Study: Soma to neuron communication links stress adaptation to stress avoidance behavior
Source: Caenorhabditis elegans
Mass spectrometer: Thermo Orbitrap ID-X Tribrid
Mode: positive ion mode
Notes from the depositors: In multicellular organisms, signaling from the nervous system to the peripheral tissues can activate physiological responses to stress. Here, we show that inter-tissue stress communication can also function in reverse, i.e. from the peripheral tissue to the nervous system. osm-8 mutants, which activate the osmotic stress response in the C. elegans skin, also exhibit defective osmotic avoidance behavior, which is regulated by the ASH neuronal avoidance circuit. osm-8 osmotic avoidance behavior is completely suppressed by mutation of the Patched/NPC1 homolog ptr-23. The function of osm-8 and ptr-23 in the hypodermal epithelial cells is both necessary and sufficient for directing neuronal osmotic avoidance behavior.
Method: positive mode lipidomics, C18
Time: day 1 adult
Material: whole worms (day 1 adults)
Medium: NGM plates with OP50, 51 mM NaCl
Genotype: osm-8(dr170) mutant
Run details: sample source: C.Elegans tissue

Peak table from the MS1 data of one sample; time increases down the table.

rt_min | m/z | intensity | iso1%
3.72 | 892.5320 | 2.2e5 | -
3.72 | 890.5153 | 1.9e5 | -
3.72 | 894.5484 | 1.8e5 | 54
3.72 | 420.3319 | 1.7e5 | -
3.72 | 452.4095 | 1.2e5 | -
3.72 | 600.4682 | 1.2e5 | -
3.72 | 742.4651 | 1.2e5 | -
3.72 | 454.4255 | 1.1e5 | -
3.74 | 251.2369 | 9.6e5 | 16
3.74 | 695.3581 | 9.4e5 | 39
3.74 | 1290.6300 | 9.2e5 | -
3.74 | 517.3845 | 7.9e5 | 27
3.74 | 351.2893 | 7.4e5 | 24
3.74 | 315.2317 | 7.2e5 | -
3.74 | 399.3102 | 5.5e5 | -
3.74 | 710.3945 | 4.2e5 | -
3.74 | 546.4363 | 4.0e5 | -
3.74 | 812.5072 | 3.3e5 | 54
3.74 | 438.3938 | 2.5e5 | -
3.74 | 887.5472 | 2.4e5 | -
3.74 | 772.4757 | 2.2e5 | -
3.74 | 898.5440 | 2.2e5 | -
3.74 | 890.5411 | 1.7e5 | -
3.74 | 283.2268 | 1.5e5 | -
3.74 | 385.2217 | 1.4e5 | -
3.74 | 802.4860 | 1.4e5 | -
3.74 | 373.2713 | 1.2e5 | -
3.74 | 802.5232 | 1.1e5 | -
3.74 | 412.3784 | 1.1e5 | -
3.74 | 644.4945 | 1.0e5 | -
3.74 | 409.3674 | 9.6e4 | -
3.77 | 622.4091 | 8.9e5 | -
3.77 | 396.3472 | 3.6e5 | 32
3.77 | 502.3737 | 3.6e5 | -
3.77 | 916.5545 | 3.1e5 | 57
3.77 | 428.3369 | 3.0e5 | -
3.77 | 830.5185 | 2.7e5 | 51
3.77 | 630.3762 | 2.3e5 | -
3.77 | 756.4811 | 1.9e5 | -
3.77 | 786.4914 | 1.8e5 | -
3.77 | 702.5355 | 1.5e5 | -
3.77 | 930.5334 | 1.3e5 | -
3.77 | 875.5475 | 1.3e5 | -
3.77 | 814.4856 | 1.3e5 | -
3.77 | 933.5517 | 1.2e5 | -
3.79 | 315.2529 | 9.8e5 | -
3.79 | 283.2631 | 9.1e5 | -
3.79 | 558.3527 | 7.1e5 | -
3.79 | 638.4027 | 6.4e5 | 37
3.79 | 722.4600 | 5.8e5 | -
3.79 | 736.4757 | 5.3e5 | -
3.79 | 698.4388 | 4.8e5 | 34
3.79 | 492.3683 | 4.2e5 | -
3.79 | 592.3603 | 4.2e5 | 42
3.79 | 321.2424 | 4.0e5 | -
3.79 | 265.2525 | 3.2e5 | -
3.79 | 362.9868 | 3.0e5 | -
3.79 | 365.2661 | 2.9e5 | -
3.79 | 869.5364 | 2.7e5 | -
3.79 | 293.2838 | 2.1e5 | -
3.79 | 828.5025 | 2.1e5 | 72
3.79 | 800.5071 | 2.0e5 | -
3.79 | 774.9689 | 1.9e5 | -
3.79 | 556.4418 | 1.9e5 | -
3.79 | 368.3159 | 1.8e5 | -
3.79 | 423.3831 | 1.7e5 | -
3.79 | 588.0428 | 1.7e5 | 126
3.79 | 703.4377 | 1.6e5 | -
3.79 | 512.4303 | 1.5e5 | -
3.79 | 421.3675 | 1.4e5 | -
3.79 | 762.4549 | 1.2e5 | -
3.79 | 424.3634 | 1.0e5 | -
3.82 | 430.3889 | 6.8e5 | -
3.82 | 338.3417 | 6.6e5 | -
3.82 | 427.2641 | 5.0e5 | 73
3.82 | 394.3525 | 2.3e5 | -
3.82 | 876.5395 | 2.0e5 | 59
3.82 | 728.4497 | 2.0e5 | -
3.82 | 682.4355 | 2.0e5 | 103
3.82 | 1023.1499 | 1.9e5 | 92
3.82 | 818.5177 | 1.5e5 | -
3.82 | 816.5022 | 1.4e5 | -
3.82 | 444.4047 | 1.4e5 | -
3.82 | 716.5510 | 1.2e5 | -
3.82 | 554.4778 | 1.2e5 | -
3.82 | 901.5628 | 1.1e5 | -
3.84 | 688.4546 | 8.7e5 | 47
3.84 | 428.3733 | 4.6e5 | -
3.84 | 650.4395 | 3.5e5 | -
3.84 | 856.5335 | 3.3e5 | 45
3.84 | 335.2215 | 3.0e5 | -
3.84 | 732.4813 | 2.6e5 | -
3.84 | 719.4966 | 2.6e5 | -
3.84 | 644.3919 | 2.3e5 | 49
3.84 | 656.3904 | 2.1e5 | -
3.84 | 706.4653 | 1.9e5 | -
3.84 | 531.2742 | 1.8e5 | -
3.84 | 672.5254 | 1.5e5 | -
3.84 | 482.4201 | 1.4e5 | -
3.84 | 874.5444 | 1.4e5 | -
